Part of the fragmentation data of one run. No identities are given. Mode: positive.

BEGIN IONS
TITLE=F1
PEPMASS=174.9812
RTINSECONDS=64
96.983 34
102.049 27
106.959 34
108.084 39
111.046 33
114.085 39
118.065 38
118.916 54
118.990 38
120.951 65
128.110 40
132.990 26
134.939 35
138.948 100
138.965 42
139.948 39
141.048 40
143.060 23
143.091 58
154.980 32
156.963 35
157.978 32
158.956 45
END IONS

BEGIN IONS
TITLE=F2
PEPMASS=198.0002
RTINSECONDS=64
45.924 5
59.916 41
87.965 35
90.938 4
116.929 34
116.972 39
121.939 34
122.948 42
138.029 38
138.953 72
139.965 35
140.953 37
140.963 26
140.971 38
150.950 30
152.960 33
156.174 23
156.960 100
158.960 31
174.899 33
174.970 46
176.966 40
176.974 34
END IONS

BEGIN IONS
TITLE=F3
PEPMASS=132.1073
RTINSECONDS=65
100.956 37
102.875 5
111.411 5
116.932 100
END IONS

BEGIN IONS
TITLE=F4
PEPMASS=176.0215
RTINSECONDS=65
88.951 42
91.036 27
109.937 47
113.964 25
114.085 24
116.981 35
117.070 30
120.941 30
122.950 38
124.080 46
125.000 28
138.884 33
138.949 100
140.958 69
150.959 36
154.926 19
156.964 26
158.964 36
159.970 38
END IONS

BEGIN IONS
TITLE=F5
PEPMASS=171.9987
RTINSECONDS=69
55.915 47
55.933 17
90.912 55
116.933 100
118.934 45
120.951 33
126.149 40
134.940 57
136.937 47
138.949 84
140.010 54
152.948 75
156.971 44
163.960 53
166.958 34
END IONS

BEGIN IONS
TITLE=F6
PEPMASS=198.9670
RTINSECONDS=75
96.936 34
110.006 43
117.931 26
138.951 71
140.947 16
140.968 39
147.080 34
148.952 25
156.964 100
158.968 30
174.977 34
176.979 35
180.043 19
182.931 40
194.915 33
195.193 7
END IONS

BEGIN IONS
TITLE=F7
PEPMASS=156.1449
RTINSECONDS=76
97.955 43
98.097 67
106.965 48
106.988 28
110.065 52
116.928 29
116.973 12
124.972 96
128.103 52
133.977 100
134.951 74
136.939 36
142.984 52
145.991 65
END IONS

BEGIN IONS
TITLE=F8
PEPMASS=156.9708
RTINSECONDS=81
48.930 86
88.951 61
96.040 22
96.079 52
97.954 60
98.093 38
99.977 55
105.981 48
106.962 61
106.990 87
107.962 61
113.983 30
115.965 100
116.930 61
128.952 53
133.979 64
138.969 44
142.981 38
152.950 58
END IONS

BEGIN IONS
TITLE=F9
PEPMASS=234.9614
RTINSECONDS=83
108.046 41
108.090 25
131.001 31
136.930 35
137.051 50
138.961 35
142.998 36
152.955 28
155.109 36
158.922 40
161.153 50
163.064 26
164.930 47
173.932 41
182.939 37
183.950 52
184.964 43
188.019 32
191.942 34
194.954 33
195.908 31
198.926 59
201.938 50
203.943 42
210.963 41
212.958 28
216.935 100
233.217 34
END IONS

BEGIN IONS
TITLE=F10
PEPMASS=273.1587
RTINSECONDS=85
84.961 40
105.067 35
134.940 41
144.081 48
154.919 39
162.932 26
165.071 27
192.950 41
198.932 100
203.219 19
204.077 22
206.933 37
208.919 36
216.938 32
217.134 18
222.947 51
226.918 43
229.911 19
230.992 38
237.941 34
256.273 38
271.165 21
END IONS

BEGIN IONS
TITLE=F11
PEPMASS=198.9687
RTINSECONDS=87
99.050 20
105.951 40
106.993 34
116.930 16
116.975 29
138.956 47
139.947 23
139.970 23
140.957 26
144.925 40
149.957 32
153.046 16
156.958 51
158.968 24
160.971 31
174.972 100
175.968 49
176.973 45
192.975 13
END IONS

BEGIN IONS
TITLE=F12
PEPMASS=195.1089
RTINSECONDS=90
94.899 34
100.955 55
117.946 55
117.976 33
138.951 27
140.949 30
142.064 41
146.967 48
148.942 33
154.906 31
156.963 100
166.961 36
174.970 80
176.980 41
179.009 34
END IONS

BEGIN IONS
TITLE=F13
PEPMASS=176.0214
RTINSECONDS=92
50.932 6
100.950 25
106.961 61
106.989 57
107.109 39
108.073 55
110.008 48
113.962 36
115.968 49
116.975 100
120.948 23
121.954 52
134.944 32
135.926 51
136.923 50
138.952 96
139.093 50
140.954 50
144.964 25
147.104 60
150.006 43
150.955 33
154.955 54
156.962 45
157.965 60
158.967 46
174.117 45
END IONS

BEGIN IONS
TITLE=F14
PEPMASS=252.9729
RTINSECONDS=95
95.081 48
105.063 45
120.954 41
125.943 48
133.977 38
143.947 44
150.965 31
158.940 40
160.944 54
165.910 32
167.926 37
176.898 52
178.899 51
187.896 78
193.913 35
198.925 100
201.924 51
205.093 38
216.941 76
217.934 43
218.926 32
224.913 41
228.966 31
233.908 36
234.951 83
235.931 38
236.956 39
246.834 49
END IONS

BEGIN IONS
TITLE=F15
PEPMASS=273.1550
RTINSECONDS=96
136.870 51
144.078 100
145.086 49
146.092 54
164.920 32
182.928 40
185.942 28
191.879 40
195.956 49
198.934 43
234.952 76
239.099 49
242.965 40
243.925 48
260.829 47
END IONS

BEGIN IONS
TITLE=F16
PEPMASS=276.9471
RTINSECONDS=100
93.905 45
102.053 46
107.084 47
134.944 100
152.955 56
153.058 41
162.933 45
163.985 40
169.045 40
176.083 32
176.887 51
186.102 38
188.967 45
194.909 42
196.028 51
198.929 37
201.158 57
213.919 46
216.890 39
219.091 31
222.911 52
231.921 51
233.142 41
234.950 41
248.883 57
252.953 48
257.970 45
262.913 40
END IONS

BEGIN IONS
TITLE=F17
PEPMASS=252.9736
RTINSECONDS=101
132.046 11
133.974 16
138.962 14
139.072 14
140.917 16
153.058 18
158.008 14
158.105 18
168.962 16
183.915 14
198.929 100
200.884 23
214.942 16
215.088 21
216.930 51
234.955 39
235.944 24
236.959 14
245.029 15
END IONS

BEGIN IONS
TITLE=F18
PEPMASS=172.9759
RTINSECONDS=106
92.897 12
97.938 28
100.915 25
106.988 25
116.930 32
117.070 36
120.939 30
128.992 28
134.940 30
138.956 35
156.959 100
END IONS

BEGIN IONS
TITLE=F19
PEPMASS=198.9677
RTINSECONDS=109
89.943 36
110.954 46
120.944 34
130.062 39
130.141 20
133.022 41
138.949 82
139.949 100
140.961 70
156.967 81
158.963 40
174.968 52
176.980 78
END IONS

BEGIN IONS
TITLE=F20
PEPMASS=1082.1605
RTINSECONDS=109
144.081 69
161.107 100
610.321 4
716.910 31
774.635 4
868.637 5
903.161 33
909.033 27
937.097 27
939.176 4
END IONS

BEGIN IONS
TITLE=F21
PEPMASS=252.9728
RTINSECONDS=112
98.984 32
99.028 26
109.100 30
114.980 42
120.972 11
128.061 26
159.113 25
174.989 31
176.887 22
177.903 30
178.910 36
180.918 19
183.910 26
186.989 24
198.930 100
199.924 26
200.945 45
216.939 70
218.937 31
234.926 36
234.957 60
235.940 16
252.972 33
END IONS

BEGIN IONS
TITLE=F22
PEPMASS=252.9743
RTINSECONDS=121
120.073 25
124.995 21
138.962 19
147.909 23
152.955 23
155.988 21
156.904 26
156.974 14
163.934 18
167.002 25
171.849 21
180.918 21
182.097 18
184.972 29
198.924 21
200.881 19
201.000 11
208.927 43
216.940 37
217.920 27
218.942 18
232.956 15
234.889 22
234.946 100
235.176 3
235.943 23
236.949 25
239.878 18
END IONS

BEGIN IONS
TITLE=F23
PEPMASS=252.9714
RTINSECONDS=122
104.953 33
107.051 22
120.950 26
133.981 43
138.957 21
140.996 23
143.093 12
147.114 32
147.933 15
149.911 33
155.918 23
157.965 9
164.036 30
166.955 21
177.886 25
182.901 26
196.968 19
198.921 32
198.948 20
199.926 27
200.926 31
203.931 34
206.910 23
211.134 20
216.943 86
234.949 100
234.970 31
235.948 31
END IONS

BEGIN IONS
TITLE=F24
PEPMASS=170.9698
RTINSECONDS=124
90.901 28
98.957 25
114.977 24
116.932 100
124.091 12
134.941 27
135.124 16
152.947 52
153.162 29
END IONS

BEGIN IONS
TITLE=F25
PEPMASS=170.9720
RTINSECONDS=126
91.057 29
116.929 45
123.947 37
133.981 54
134.941 100
136.944 51
152.950 71
154.948 48
END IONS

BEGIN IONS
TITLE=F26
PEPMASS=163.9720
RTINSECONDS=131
116.930 74
124.083 47
124.964 63
126.966 72
133.977 100
END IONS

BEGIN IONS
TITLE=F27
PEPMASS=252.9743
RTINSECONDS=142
83.909 4
105.028 17
105.073 39
114.969 29
148.944 28
152.950 22
153.949 30
168.972 29
173.927 18
174.981 24
180.921 34
181.920 26
183.907 24
188.997 22
196.887 22
198.926 100
204.919 25
216.787 22
216.941 66
217.941 23
218.924 30
234.950 97
235.011 9
235.946 24
END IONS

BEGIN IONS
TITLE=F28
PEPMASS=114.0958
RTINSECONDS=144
114.088 100
114.142 14
END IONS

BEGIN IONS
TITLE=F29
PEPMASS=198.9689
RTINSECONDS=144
100.009 21
120.934 5
120.961 32
122.947 25
138.952 100
139.951 45
140.956 24
142.116 25
156.961 70
157.191 10
157.960 36
158.967 27
159.948 31
168.970 28
174.971 55
176.965 34
192.988 33
END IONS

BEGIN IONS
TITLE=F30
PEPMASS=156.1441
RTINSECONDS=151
97.039 30
97.954 69
104.939 33
106.965 41
116.932 60
116.966 37
120.941 100
130.064 35
131.923 15
133.983 89
134.942 39
142.981 37
152.955 46
END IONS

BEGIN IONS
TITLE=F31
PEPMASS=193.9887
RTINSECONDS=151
105.950 34
106.067 40
111.021 41
116.935 55
122.946 36
134.057 100
137.973 45
140.918 35
140.954 38
156.961 28
158.970 21
170.921 48
192.096 33
END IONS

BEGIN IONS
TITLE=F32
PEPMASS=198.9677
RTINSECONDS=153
116.932 48
120.950 37
122.950 36
134.941 30
138.953 37
139.961 31
140.960 47
147.191 4
150.958 34
156.075 23
156.967 59
166.958 37
168.965 33
174.974 100
175.972 36
176.964 37
179.072 42
192.989 35
END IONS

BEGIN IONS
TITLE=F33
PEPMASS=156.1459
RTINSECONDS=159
97.957 44
98.953 41
98.972 26
106.961 100
110.927 6
115.965 40
116.934 38
116.964 26
120.937 30
124.971 50
126.966 28
133.977 42
134.951 42
134.978 48
136.172 10
142.984 43
END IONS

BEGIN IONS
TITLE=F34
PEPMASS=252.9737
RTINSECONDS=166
116.100 17
116.921 28
124.878 35
134.944 32
138.962 27
158.925 39
160.906 22
166.963 25
180.918 32
191.033 36
193.927 41
198.932 100
199.926 32
200.927 31
216.939 24
217.950 41
218.917 32
218.944 30
234.953 70
235.934 21
236.950 30
237.940 38
242.807 4
END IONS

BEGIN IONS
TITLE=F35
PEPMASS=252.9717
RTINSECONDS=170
95.087 34
105.073 27
120.948 37
123.082 29
134.941 30
134.992 11
150.965 38
158.095 39
170.069 43
172.988 29
177.910 29
178.809 40
182.934 34
192.997 40
198.928 79
199.920 43
200.924 22
203.886 44
208.927 23
216.939 76
217.938 37
234.951 100
236.955 26
238.918 42
END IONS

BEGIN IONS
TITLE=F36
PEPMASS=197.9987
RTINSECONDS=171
104.961 23
105.069 26
106.998 17
110.008 31
116.933 22
116.973 25
120.952 31
122.945 23
129.957 24
134.944 12
138.951 55
138.990 12
140.944 17
148.016 18
148.949 19
152.950 5
156.962 100
157.960 19
158.966 41
170.999 18
174.969 40
175.980 14
176.974 16
END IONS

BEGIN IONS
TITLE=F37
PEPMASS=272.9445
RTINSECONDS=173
73.946 4
100.952 24
121.033 33
123.905 39
136.928 27
147.073 21
150.103 23
152.948 21
156.097 34
158.970 33
166.940 24
174.955 40
182.934 34
192.094 32
198.930 58
199.150 19
216.937 29
216.958 22
218.861 4
228.858 40
230.943 15
234.952 100
234.981 7
242.890 41
247.087 20
256.266 36
END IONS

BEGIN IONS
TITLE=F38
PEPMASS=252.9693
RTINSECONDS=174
122.908 35
156.072 25
156.974 35
164.930 23
167.919 15
176.932 26
178.910 20
194.843 11
198.929 62
199.926 55
200.924 35
200.946 32
208.936 34
209.921 29
216.924 64
216.931 14
234.954 100
235.940 18
236.947 30
252.966 9
END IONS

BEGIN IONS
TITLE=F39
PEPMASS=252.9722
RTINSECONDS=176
65.070 31
131.085 37
138.966 49
140.980 40
155.918 26
162.970 24
168.921 18
180.944 27
184.907 43
185.902 32
198.925 73
198.959 26
199.932 34
200.924 30
201.161 20
202.810 8
209.927 40
210.923 27
213.931 28
216.942 100
217.888 47
234.871 40
234.904 14
234.950 71
236.955 33
238.868 27
END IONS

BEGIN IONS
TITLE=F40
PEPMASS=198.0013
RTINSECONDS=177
75.060 47
102.952 33
114.954 30
115.050 44
116.928 37
116.971 30
120.952 34
122.951 45
124.960 36
133.875 53
134.942 75
136.953 14
138.912 21
138.952 100
138.990 12
139.947 75
140.947 14
152.999 47
156.960 74
157.983 43
158.978 32
166.948 41
174.968 81
176.972 36
182.910 40
END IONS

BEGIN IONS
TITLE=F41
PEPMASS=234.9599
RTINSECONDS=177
116.930 37
120.950 31
121.057 10
134.939 32
136.916 33
140.031 33
154.985 26
156.976 31
158.063 14
168.973 26
170.960 53
174.984 26
176.892 10
176.932 31
180.924 26
180.932 34
184.969 29
196.940 25
198.927 100
205.036 29
205.929 28
213.940 41
216.934 39
217.940 23
END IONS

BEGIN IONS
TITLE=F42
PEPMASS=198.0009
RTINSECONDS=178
71.030 23
96.938 17
100.952 32
103.997 19
115.052 21
116.979 18
120.955 48
121.954 23
122.943 25
122.968 24
125.007 26
126.037 36
128.938 26
138.948 50
139.951 23
140.957 35
153.941 22
156.963 38
156.972 20
157.975 21
158.958 45
168.973 21
171.951 23
174.973 100
175.983 18
176.972 25
190.038 18
192.986 23
END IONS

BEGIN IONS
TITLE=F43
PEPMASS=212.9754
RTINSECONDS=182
102.956 41
106.961 45
115.972 54
119.083 34
120.954 49
121.064 47
122.948 31
122.985 52
123.965 47
126.975 43
133.976 100
134.902 45
134.932 35
138.962 46
140.918 36
142.967 59
156.924 15
156.974 38
159.113 43
164.011 31
172.939 36
173.964 45
174.981 50
184.967 32
END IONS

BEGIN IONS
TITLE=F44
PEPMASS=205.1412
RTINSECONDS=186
46.936 59
94.899 11
120.952 100
128.938 46
133.006 40
135.013 20
136.919 37
138.959 72
140.961 45
142.927 45
142.980 60
156.028 32
156.979 35
163.054 28
174.963 47
174.981 34
183.950 39
184.972 29
185.097 42
188.915 31
END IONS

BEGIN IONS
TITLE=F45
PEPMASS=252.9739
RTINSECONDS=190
120.950 9
134.942 25
138.957 24
146.993 25
151.004 16
167.916 29
168.926 22
173.924 34
177.913 31
198.927 100
199.932 20
200.915 34
200.944 28
201.924 14
206.898 25
210.839 23
216.940 66
217.084 14
218.823 7
228.900 23
234.952 26
234.984 42
235.030 15
235.941 35
236.950 23
252.972 30
END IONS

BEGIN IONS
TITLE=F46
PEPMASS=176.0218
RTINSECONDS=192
100.957 10
105.029 24
106.957 10
116.984 32
117.920 33
119.016 7
120.955 43
122.944 43
138.950 96
139.944 26
140.944 29
145.033 20
150.955 20
152.955 20
155.988 22
156.962 100
157.958 25
158.035 8
164.871 14
END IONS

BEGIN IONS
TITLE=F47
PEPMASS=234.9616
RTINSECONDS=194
104.959 18
128.974 21
131.049 24
131.085 24
134.944 21
140.980 19
146.964 25
148.117 33
150.958 18
152.918 22
152.952 24
154.933 21
161.035 27
164.907 32
166.940 28
166.960 31
167.051 19
168.924 59
174.981 22
183.915 24
185.980 32
196.935 22
198.931 100
207.142 29
212.910 27
216.864 36
216.937 82
231.949 29
END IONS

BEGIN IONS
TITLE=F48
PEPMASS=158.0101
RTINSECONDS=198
88.951 38
101.949 34
106.965 51
110.084 51
111.954 50
112.005 29
113.964 47
116.973 47
124.052 42
124.970 40
125.970 32
126.944 32
129.015 34
129.982 43
130.073 18
132.076 12
133.978 100
134.947 51
140.107 40
142.012 21
END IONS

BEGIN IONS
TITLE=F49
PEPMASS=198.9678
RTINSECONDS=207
100.106 33
101.955 15
116.934 49
120.950 41
132.992 8
134.941 35
134.985 36
138.962 67
139.946 19
140.099 25
140.949 26
151.002 27
156.962 100
157.071 23
157.958 26
174.976 30
176.985 21
192.990 25
194.907 15
END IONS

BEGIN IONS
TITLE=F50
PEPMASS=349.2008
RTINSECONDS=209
103.053 70
109.106 79
112.082 89
135.055 81
144.987 98
153.061 62
159.020 77
164.902 83
170.924 68
179.027 70
191.986 85
198.892 89
205.135 77
205.940 55
212.075 64
216.846 36
222.908 74
225.917 100
254.974 75
257.021 17
258.898 55
263.142 75
267.975 21
271.063 74
294.914 58
319.878 64
331.034 75
347.167 62
END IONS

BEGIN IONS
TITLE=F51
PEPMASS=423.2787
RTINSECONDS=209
98.066 44
130.086 40
153.073 56
154.931 44
163.980 48
164.927 35
169.130 38
178.112 48
180.038 39
180.099 37
181.019 47
189.082 32
197.127 47
213.053 100
227.137 74
228.028 52
229.096 41
269.045 51
285.014 51
288.899 58
304.993 43
310.184 41
320.914 47
320.996 40
326.188 45
329.876 51
367.001 33
421.201 35
END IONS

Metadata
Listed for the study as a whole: Acropora, Porites
Instrument: maXis
Preparation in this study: Tissue discs extracted in 70% methanol/30% water; Bruker maXis qTOF, water-acetonitrile gradient with 0.1% formic acid, 0.5 ml/min, positive mode data-dependent MS/MS.
Extract: 70% methanol
Material: coral or algae tissue disc
Setting: Vostok island
Transect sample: A
Method: maXis qTOF positive mode
Data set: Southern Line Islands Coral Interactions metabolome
